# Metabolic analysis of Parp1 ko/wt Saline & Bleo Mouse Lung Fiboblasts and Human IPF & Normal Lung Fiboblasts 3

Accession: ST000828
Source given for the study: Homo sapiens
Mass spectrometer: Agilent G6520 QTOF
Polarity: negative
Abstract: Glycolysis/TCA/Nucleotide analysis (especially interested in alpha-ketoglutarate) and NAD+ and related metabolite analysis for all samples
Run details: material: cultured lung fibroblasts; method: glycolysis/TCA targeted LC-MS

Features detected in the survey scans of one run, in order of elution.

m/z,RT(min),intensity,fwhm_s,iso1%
325.019,29.78,8.2e2,12,-
120.035,29.78,7.8e2,13,-
211.065,29.78,5.8e2,4,-
235.182,29.81,1.4e3,48,-
271.083,29.83,9.1e2,9,-
621.318,29.83,8.2e2,54,-
262.059,29.83,5.9e2,21,-
267.232,29.83,5.9e2,16,-
263.055,29.85,1.3e3,20,-
171.135,29.86,1.0e3,13,-
325.182,29.86,8.4e2,13,-
435.080,29.86,7.7e2,64,-
724.984,29.86,6.0e2,27,-
279.230,29.88,8.8e2,6,-
174.954,29.91,9.2e2,25,-
209.066,29.91,5.8e2,6,-
136.891,29.93,9.9e2,24,-
249.160,29.96,5.8e2,14,-
208.071,29.98,1.5e3,130,-
211.065,30.00,7.5e2,22,-
209.070,30.00,6.6e2,25,-
980.286,30.03,1.1e3,20,-
174.956,30.03,7.9e2,27,-
271.084,30.03,7.4e2,4,-
332.915,30.03,6.9e2,28,-
330.919,30.05,9.6e2,68,-
177.040,30.05,7.5e2,41,-
271.156,30.08,8.9e2,64,-
435.085,30.08,6.3e2,10,-
312.906,30.11,7.8e2,13,-
187.097,30.11,6.0e2,8,-
115.076,30.13,1.4e3,162,-
325.020,30.13,7.5e2,7,-
417.072,30.13,7.2e2,84,-
325.181,30.18,8.2e2,29,-
151.053,30.20,9.8e2,10,-
130.087,30.20,7.4e2,25,-
199.169,30.20,7.0e2,24,-
142.019,30.20,6.3e2,28,-
1031.019,30.21,1.0e3,16,-
136.933,30.21,9.5e2,17,-
345.087,30.21,7.9e2,33,-
1046.003,30.21,7.0e2,18,-
174.989,30.23,8.6e2,14,-
209.935,30.25,6.9e2,23,-
325.016,30.26,7.9e2,11,-
709.939,30.26,6.9e2,32,-
249.975,30.26,5.8e2,21,-
1010.019,30.28,6.3e2,27,-
171.138,30.30,1.6e3,34,-
981.773,30.30,1.4e3,8,-
279.233,30.30,6.8e2,52,-
152.934,30.30,6.2e2,33,-
316.061,30.31,6.0e2,66,-
423.090,30.31,5.9e2,22,-
999.020,30.33,6.8e2,31,-
121.031,30.36,1.2e3,21,-
994.019,30.36,6.6e2,8,-
194.906,30.41,1.3e3,49,-
281.249,30.43,1.2e3,10,-
380.985,30.43,7.4e2,8,-
225.080,30.43,6.1e2,6,-
174.952,30.45,1.1e3,4,-
715.969,30.46,7.6e2,9,-
177.037,30.46,7.4e2,10,-
725.508,30.46,6.6e2,16,-
884.006,30.46,6.2e2,27,-
299.202,30.46,5.9e2,13,-
171.100,30.48,7.4e2,21,-
345.084,30.48,7.0e2,19,-
271.154,30.48,6.4e2,9,-
715.977,30.50,6.7e2,13,-
340.996,30.50,6.5e2,14,-
345.010,30.50,5.9e2,17,-
347.008,30.51,7.0e2,37,-
174.990,30.53,1.0e3,31,-
725.521,30.53,6.9e2,7,-
271.084,30.55,7.9e2,12,-
968.993,30.55,5.9e2,24,-
248.042,30.56,1.3e3,51,-
994.032,30.56,6.3e2,35,-
258.920,30.58,1.7e3,100,22
724.483,30.58,8.3e2,15,-
181.005,30.58,6.2e2,24,-
288.909,30.60,9.3e2,23,-
269.246,30.60,8.3e2,25,-
174.955,30.60,8.0e2,13,-
136.935,30.61,7.4e2,23,-
209.068,30.65,7.7e2,44,-
339.029,30.70,6.9e2,10,-
723.492,30.70,6.5e2,47,-
969.010,30.70,5.9e2,9,-
257.925,30.71,5.9e2,21,-
724.496,30.73,6.7e2,15,-
142.021,30.73,5.8e2,10,-
796.022,30.75,1.5e3,17,-
305.019,30.75,1.3e3,14,-
347.006,30.75,1.0e3,7,-
176.988,30.75,9.4e2,68,-
150.934,30.75,9.2e2,44,-
